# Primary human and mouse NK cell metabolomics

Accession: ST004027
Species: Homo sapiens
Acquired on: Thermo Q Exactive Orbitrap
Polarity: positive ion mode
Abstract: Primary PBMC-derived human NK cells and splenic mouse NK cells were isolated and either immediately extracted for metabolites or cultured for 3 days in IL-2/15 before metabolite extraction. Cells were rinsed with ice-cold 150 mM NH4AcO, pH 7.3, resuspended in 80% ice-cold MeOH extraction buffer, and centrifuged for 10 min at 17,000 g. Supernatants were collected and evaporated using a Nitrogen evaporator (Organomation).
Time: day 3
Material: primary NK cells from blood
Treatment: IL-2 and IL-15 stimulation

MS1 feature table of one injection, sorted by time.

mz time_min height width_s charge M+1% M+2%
169.133 18.65 2.6e3 21 - - -
188.175 18.71 9.3e3 62 - - -
218.955 18.71 3.8e3 89 - - -
89.071 18.82 3.4e3 55 - - -
159.007 18.82 3.1e3 24 - - -
231.134 18.82 3.0e3 28 - - -
340.028 18.88 2.9e3 27 - - -
358.888 18.94 3.4e3 24 - - -
169.097 18.94 3.2e3 65 - - -
158.986 18.94 2.7e3 21 - - -
105.070 19.00 3.7e3 51 - - -
314.179 19.00 3.5e3 52 - - -
76.076 19.00 3.2e3 28 - - -
219.989 19.00 2.8e3 21 - - -
143.039 19.05 7.8e4 34 - - -
212.114 19.05 6.4e3 138 - - -
601.285 19.05 5.0e3 305 - - -
153.102 19.05 3.3e3 82 - - -
314.146 19.05 2.8e3 24 - - -
156.110 19.11 3.7e3 119 - - -
274.993 19.11 3.4e3 34 - - -
209.060 19.11 2.9e3 86 - - -
156.138 19.17 3.2e3 48 - - -
143.048 19.17 3.1e3 41 - - -
167.081 19.17 3.0e3 17 - - -
212.069 19.22 4.1e3 24 - - -
213.112 19.22 3.8e3 21 - - -
137.025 19.22 3.6e3 78 - - -
198.079 19.22 3.6e3 14 - - -
112.076 19.28 7.8e3 44 - - -
128.082 19.28 5.7e3 426 - - -
167.047 19.28 3.4e3 34 - - -
261.159 19.28 3.1e3 31 - - -
246.133 19.28 2.9e3 38 - - -
300.923 19.34 4.5e3 34 - - -
191.164 19.34 3.4e3 48 - - -
118.035 19.34 3.2e3 27 - - -
121.973 19.34 3.1e3 34 - - -
240.918 19.34 2.8e3 76 - - -
300.896 19.39 9.0e3 378 - - -
212.075 19.45 8.6e3 51 - - -
131.107 19.45 7.6e3 291 - - -
124.044 19.45 5.2e3 399 - - -
380.871 19.45 3.8e3 51 - - -
213.109 19.45 3.7e3 89 - - -
187.096 19.45 3.3e3 31 - - -
141.127 19.45 3.3e3 38 - - -
143.039 19.51 8.4e4 24 - - -
393.285 19.51 3.6e3 30 - - -
262.912 19.51 3.4e3 24 - - -
234.133 19.51 2.8e3 21 - - -
272.914 19.56 3.4e3 38 - - -
178.962 19.62 7.1e3 357 - - -
212.116 19.62 6.7e3 38 - - -
198.079 19.62 4.5e3 27 - - -
156.981 19.62 3.7e3 167 - - -
119.082 19.62 3.4e3 24 - - -
200.938 19.68 1.1e4 375 - - -
234.089 19.68 5.8e3 78 - - -
185.117 19.68 4.8e3 325 - - -
218.138 19.68 3.6e3 84 - - -
207.174 19.68 3.1e3 41 - - -
88.076 19.73 8.4e4 134 - - -
212.073 19.73 8.4e3 155 - - -
136.105 19.73 4.4e3 48 - - -
366.868 19.73 3.6e3 47 - - -
167.143 19.73 3.6e3 30 - - -
196.097 19.73 3.3e3 20 - - -
155.081 19.79 4.3e3 251 - - -
126.066 19.79 4.3e3 150 - - -
212.118 19.79 4.3e3 14 - - -
138.091 19.79 4.1e3 85 - - -
230.916 19.79 3.9e3 51 - - -
195.982 19.79 3.8e3 123 - - -
213.111 19.79 3.6e3 37 - - -
264.159 19.79 3.5e3 17 - - -
193.002 19.79 3.5e3 72 - - -
234.086 19.79 3.4e3 34 - - -
180.960 19.79 2.7e3 37 - - -
143.039 19.85 8.4e4 24 1 6 -
112.076 19.85 7.3e3 54 - - -
171.101 19.85 4.5e3 126 - - -
178.986 19.85 3.9e3 81 - - -
232.117 19.85 3.2e3 37 - - -
156.990 19.90 7.9e3 396 - - -
212.081 19.96 2.1e4 113 - - -
433.330 19.96 5.7e3 430 - - -
391.283 20.01 3.7e3 140 - - -
194.098 20.01 3.6e3 64 - - -
294.880 20.01 3.5e3 37 - - -
79.022 20.07 8.3e4 887 - - -
92.071 20.07 3.3e3 34 - - -
88.076 20.13 8.1e4 34 - - -
293.934 20.13 3.5e3 24 - - -
362.022 20.13 3.3e3 37 - - -
209.154 20.13 2.8e3 27 - - -
123.040 20.19 9.6e4 279 - - -
102.013 20.19 5.7e4 206 - - -
115.964 20.19 2.0e4 437 - - -
314.048 20.19 4.5e3 116 - - -
145.028 20.19 4.2e3 33 - - -
297.925 20.19 4.0e3 153 - - -
97.029 20.19 3.2e3 14 - - -
136.021 20.24 4.5e4 373 - - -
297.960 20.24 8.4e3 243 - - -
378.874 20.24 5.5e3 336 - - -
193.002 20.24 3.9e3 13 - - -
169.133 20.24 3.7e3 30 - - -
360.863 20.30 6.2e3 156 - - -
212.117 20.30 5.8e3 47 - - -
300.923 20.30 4.6e3 84 - - -
218.895 20.30 3.5e3 64 - - -
246.133 20.30 3.2e3 57 - - -
302.868 20.30 2.8e3 27 - - -
257.967 20.35 9.0e3 250 - - -
234.088 20.35 5.4e3 37 - - -
130.933 20.35 4.4e3 95 - - -
163.079 20.35 3.6e3 34 - - -
202.918 20.35 3.4e3 27 - - -
280.911 20.40 6.6e3 260 - - -
115.954 20.40 5.3e3 364 - - -
145.049 20.40 4.3e3 135 - - -
89.071 20.40 4.0e3 34 - - -
314.178 20.40 3.9e3 158 - - -
359.921 20.40 3.6e3 61 - - -
124.112 20.46 5.0e3 232 - - -
238.954 20.46 4.6e3 364 - - -
215.016 20.46 4.4e3 281 - - -
100.112 20.46 3.5e3 20 - - -
212.130 20.52 4.7e3 30 - - -
416.870 20.52 4.1e3 288 - - -
136.021 20.58 4.4e4 51 - - -
145.019 20.58 2.2e4 277 - - -
212.128 20.58 6.9e3 232 - - -
378.901 20.58 4.7e3 91 - - -
370.233 20.58 4.3e3 71 - - -
354.210 20.58 4.2e3 285 - - -
124.004 20.58 3.8e3 84 - - -
141.127 20.58 3.7e3 104 - - -
80.980 20.58 3.3e3 71 - - -
235.075 20.58 3.1e3 41 - - -
79.022 20.64 8.0e4 30 - - -
212.081 20.64 2.2e4 71 - - -
141.066 20.64 6.0e3 430 - - -
225.123 20.64 4.5e3 229 - - -
140.971 20.69 5.2e4 389 - - -
199.996 20.69 8.3e3 239 - - -
99.044 20.69 5.5e3 420 - - -
406.188 20.69 4.7e3 229 - - -
213.110 20.69 4.7e3 138 - - -
129.957 20.69 4.5e3 61 - - -
144.138 20.69 4.1e3 169 - - -
306.902 20.69 3.8e3 125 - - -
300.910 20.69 3.8e3 24 - - -
143.048 20.69 3.0e3 31 - - -
127.017 20.69 3.0e3 41 - - -
445.164 20.75 3.3e4 169 - - -
144.993 20.75 1.0e4 260 - - -
358.887 20.75 6.0e3 209 - - -
438.840 20.75 4.3e3 78 - - -
178.956 20.81 1.4e4 308 - - -
212.114 20.81 8.0e3 54 - - -
196.080 20.81 7.2e3 257 - - -
220.943 20.81 6.3e3 378 - - -
422.864 20.81 5.5e3 332 - - -
284.920 20.81 5.4e3 371 - - -
150.112 20.81 5.4e3 420 - - -
218.110 20.81 4.2e3 374 - - -
242.914 20.81 3.6e3 34 - - -
227.937 20.81 3.6e3 27 - - -
222.075 20.81 3.3e3 20 - - -
79.022 20.86 7.5e4 17 - - -
218.948 20.86 3.6e4 378 - - -
278.915 20.86 8.0e3 312 - - -
112.076 20.86 7.5e3 40 - - -
338.894 20.86 4.9e3 253 - - -
212.164 20.86 4.4e3 71 - - -
264.159 20.86 4.3e3 71 - - -
148.097 20.86 4.1e3 87 - - -
130.123 20.86 3.6e3 44 - - -
119.082 20.86 3.3e3 20 - - -
278.927 20.91 6.3e3 229 - - -
153.102 20.91 4.9e3 178 - - -
195.974 20.91 4.6e3 212 - - -
445.119 20.91 4.4e3 243 - - -
203.223 20.91 4.0e3 138 - - -
83.086 20.91 3.8e3 207 - - -
188.092 20.91 3.4e3 60 - - -
185.092 20.91 3.1e3 23 - - -
212.078 20.97 1.3e4 108 - - -
116.962 20.97 1.2e4 414 - - -
220.182 20.97 7.0e3 426 - - -
336.905 20.97 5.6e3 246 - - -
235.169 20.97 4.0e3 220 - - -
158.117 20.97 3.6e3 37 - - -
218.954 20.97 3.3e3 23 - - -
212.108 21.03 2.6e4 269 - - -
114.055 21.03 9.8e3 437 - - -
87.045 21.03 5.7e3 430 - - -
234.064 21.03 5.5e3 227 - - -
169.097 21.03 3.3e3 20 - - -
169.133 21.03 3.3e3 67 - - -
129.055 21.03 3.0e3 27 - - -
117.960 21.08 7.1e3 308 - - -
88.040 21.08 6.9e3 433 - - -
219.971 21.08 5.4e3 226 - - -
215.077 21.08 3.7e3 97 - - -
123.040 21.14 1.0e5 121 - - -
656.251 21.14 7.3e3 138 - - -
212.062 21.14 6.2e3 253 - - -
156.003 21.14 4.9e3 97 - - -
137.071 21.14 4.9e3 229 - - -
121.973 21.14 4.3e3 37 - - -
139.988 21.14 4.2e3 221 - - -
199.143 21.14 3.8e3 17 - - -
89.071 21.14 3.4e3 77 - - -
88.076 21.19 8.6e4 51 - - -
155.982 21.19 6.7e3 229 - - -
446.167 21.19 5.4e3 186 - - -
274.993 21.19 5.1e3 110 - - -
156.945 21.19 3.2e3 30 - - -
195.138 21.19 3.2e3 37 - - -
102.013 21.25 6.1e4 191 - - -
212.105 21.25 5.4e4 290 - - -
90.092 21.25 5.2e4 156 - - -
423.182 21.25 1.2e4 151 - - -
182.084 21.25 9.7e3 239 - - -
258.928 21.25 9.3e3 301 - - -
180.002 21.25 5.8e3 236 - - -
124.004 21.25 4.1e3 30 - - -
182.117 21.25 3.8e3 68 - - -
236.946 21.25 3.7e3 108 - - -
220.177 21.25 3.5e3 34 - - -
334.910 21.25 3.5e3 24 - - -
240.123 21.25 3.1e3 37 - - -
79.022 21.31 8.1e4 24 - - -
121.966 21.31 5.1e3 27 - - -
213.123 21.31 5.0e3 131 - - -
170.081 21.31 4.4e3 253 - - -
96.045 21.31 4.4e3 420 - - -
244.133 21.31 3.4e3 37 - - -
393.285 21.31 3.3e3 34 - - -
271.226 21.31 3.1e3 37 - - -
215.094 21.36 3.2e4 269 1 14 -
219.983 21.36 1.1e4 325 - - -
166.064 21.36 1.1e4 402 - - -
124.039 21.36 7.1e3 430 - - -
216.953 21.36 4.2e3 93 - - -
164.067 21.42 7.2e4 415 - - -
233.967 21.42 3.1e4 255 - - -
141.051 21.42 2.1e4 406 - - -
125.038 21.42 1.4e4 413 - - -
256.933 21.42 1.4e4 283 - - -
250.994 21.42 5.3e3 209 - - -
177.127 21.42 3.5e3 47 - - -
193.158 21.42 3.0e3 20 - - -
274.943 21.47 2.9e4 314 - - -
212.081 21.47 2.7e4 109 - - -
94.066 21.47 8.2e3 433 - - -
157.097 21.47 7.2e3 430 - - -
259.962 21.47 7.0e3 205 - - -
236.897 21.47 6.3e3 260 - - -
156.987 21.47 6.2e3 202 - - -
242.158 21.47 6.2e3 202 - - -
293.934 21.47 4.4e3 33 - - -
187.096 21.47 4.1e3 47 - - -
370.233 21.47 4.1e3 33 - - -
158.117 21.47 3.4e3 84 - - -
101.071 21.47 3.3e3 67 - - -
91.095 21.47 3.2e3 57 - - -
145.097 21.47 3.1e3 43 - - -
206.025 21.47 3.0e3 37 - - -
97.992 21.53 3.0e4 412 - - -
139.018 21.53 2.5e4 409 - - -
155.990 21.53 2.4e4 262 - - -
212.111 21.53 1.2e4 276 - - -
218.138 21.53 4.0e3 44 - - -
199.144 21.53 3.3e3 13 - - -
218.895 21.53 3.1e3 23 - - -
143.039 21.58 9.0e4 57 - - -
212.103 21.58 4.8e4 286 - - -
174.001 21.58 2.8e4 250 - - -
197.017 21.58 1.9e4 255 - - -
124.041 21.58 1.3e4 409 - - -
176.980 21.58 6.9e3 250 - - -
158.969 21.58 4.8e3 212 - - -
378.901 21.58 4.4e3 107 - - -
174.985 21.58 4.0e3 161 - - -
144.031 21.58 3.9e3 91 - - -
170.925 21.58 3.8e3 56 - - -
169.097 21.58 2.9e3 27 - - -
322.905 21.58 2.8e3 37 - - -
237.980 21.64 6.0e3 236 - - -
421.173 21.64 4.3e3 37 - - -
297.925 21.64 3.9e3 110 - - -
354.210 21.64 3.8e3 37 - - -
156.980 21.70 3.6e3 94 - - -
334.910 21.70 3.6e3 20 - - -
215.016 21.70 3.5e3 84 - - -
150.091 21.70 2.8e3 37 - - -
212.086 21.81 5.5e4 248 - - -
112.076 21.81 7.3e3 63 - - -
105.074 21.81 4.8e3 192 - - -
171.101 21.81 4.3e3 77 - - -
80.980 21.81 4.0e3 30 - - -
262.143 21.81 4.0e3 23 - - -
126.020 21.81 4.0e3 80 - - -
156.945 21.81 3.8e3 27 - - -
78.014 21.86 1.1e4 246 - - -
178.014 21.86 5.5e3 239 - - -
140.997 21.92 1.8e4 205 - - -
200.950 21.92 9.3e3 281 - - -
125.060 21.92 5.0e3 426 - - -
416.871 21.92 4.3e3 20 - - -
273.120 21.92 4.2e3 107 - - -
145.049 21.92 3.9e3 33 - - -
124.004 21.92 3.6e3 20 - - -
131.118 21.92 3.5e3 33 - - -
296.925 21.97 3.3e4 369 - - -
214.939 21.97 1.0e4 267 - - -
157.122 21.97 8.8e3 298 - - -
96.024 21.97 8.3e3 215 - - -
81.018 21.97 5.5e3 402 - - -
194.098 21.97 5.0e3 70 - - -
215.973 21.97 3.8e3 77 - - -
162.045 21.97 3.2e3 43 - - -
139.086 21.97 2.9e3 30 - - -
199.962 21.97 2.7e3 23 - - -
196.967 22.03 2.1e4 318 - - -
100.979 22.03 6.6e3 171 - - -
85.029 22.03 4.8e3 413 - - -
242.914 22.03 4.3e3 60 - - -
165.070 22.03 4.0e3 60 - - -
285.180 22.03 2.9e3 50 - - -
178.986 22.03 2.9e3 77 - - -
127.050 22.09 7.0e3 430 - - -
186.912 22.09 4.9e3 53 - - -
127.017 22.09 4.1e3 67 - - -
151.086 22.09 3.1e3 50 - - -
326.883 22.09 3.0e3 40 - - -
198.962 22.14 1.9e4 336 - - -
216.066 22.14 8.5e3 239 - - -
142.005 22.14 7.5e3 257 - - -
132.065 22.14 7.2e3 430 - - -
159.008 22.14 5.9e3 185 - - -
360.863 22.14 4.7e3 83 - - -
139.029 22.14 4.4e3 144 - - -
228.933 22.14 4.0e3 37 - - -
227.937 22.14 3.6e3 63 - - -
340.881 22.14 3.6e3 27 - - -
115.123 22.14 3.6e3 27 - - -
583.275 22.14 3.3e3 33 - - -
219.989 22.14 3.2e3 37 - - -
163.029 22.20 8.8e3 263 - - -
298.921 22.20 6.9e3 360 - - -
212.164 22.20 4.1e3 70 - - -
167.081 22.20 3.0e3 47 - - -
143.039 22.25 7.8e4 34 - - -
99.971 22.25 1.6e4 253 - - -
163.033 22.25 5.8e3 382 - - -
110.105 22.25 4.7e3 372 - - -
256.058 22.25 4.0e3 60 - - -
400.856 22.25 3.2e3 37 - - -
119.082 22.25 2.9e3 27 - - -
119.040 22.31 4.1e4 291 - - -
240.943 22.31 5.2e3 264 - - -
195.982 22.31 4.4e3 117 - - -
118.035 22.31 4.1e3 87 - - -
122.003 22.31 4.0e3 138 - - -
334.872 22.31 3.9e3 37 - - -
292.141 22.31 3.9e3 83 - - -
234.065 22.31 3.9e3 17 - - -
120.024 22.36 6.2e4 343 - - -
124.076 22.36 5.9e3 430 - - -
134.954 22.36 4.9e3 185 - - -
438.840 22.36 4.2e3 33 - - -
126.066 22.36 4.1e3 57 - - -
294.056 22.36 3.7e3 83 - - -
105.074 22.36 3.5e3 30 - - -
121.973 22.36 3.4e3 47 - - -
175.090 22.42 5.0e3 416 - - -
194.940 22.42 4.8e3 305 - - -
140.082 22.42 2.6e3 23 - - -
236.946 22.47 3.7e3 60 - - -
144.102 22.47 3.4e3 34 - - -
201.112 22.47 2.7e3 17 - - -
102.055 22.53 4.9e4 245 - - -
168.043 22.53 6.1e3 257 - - -
145.133 22.53 5.6e3 416 - - -
156.974 22.53 5.2e3 250 - - -
254.063 22.53 4.8e3 212 - - -
76.076 22.53 4.4e3 144 - - -
153.066 22.53 4.0e3 360 - - -
264.159 22.53 3.9e3 47 - - -
134.081 22.53 3.8e3 50 - - -
144.031 22.53 3.8e3 47 - - -
251.978 22.53 3.2e3 20 - - -
82.014 22.59 5.1e4 415 - - -
119.040 22.59 4.1e4 24 - - -
125.020 22.59 2.2e4 308 - - -
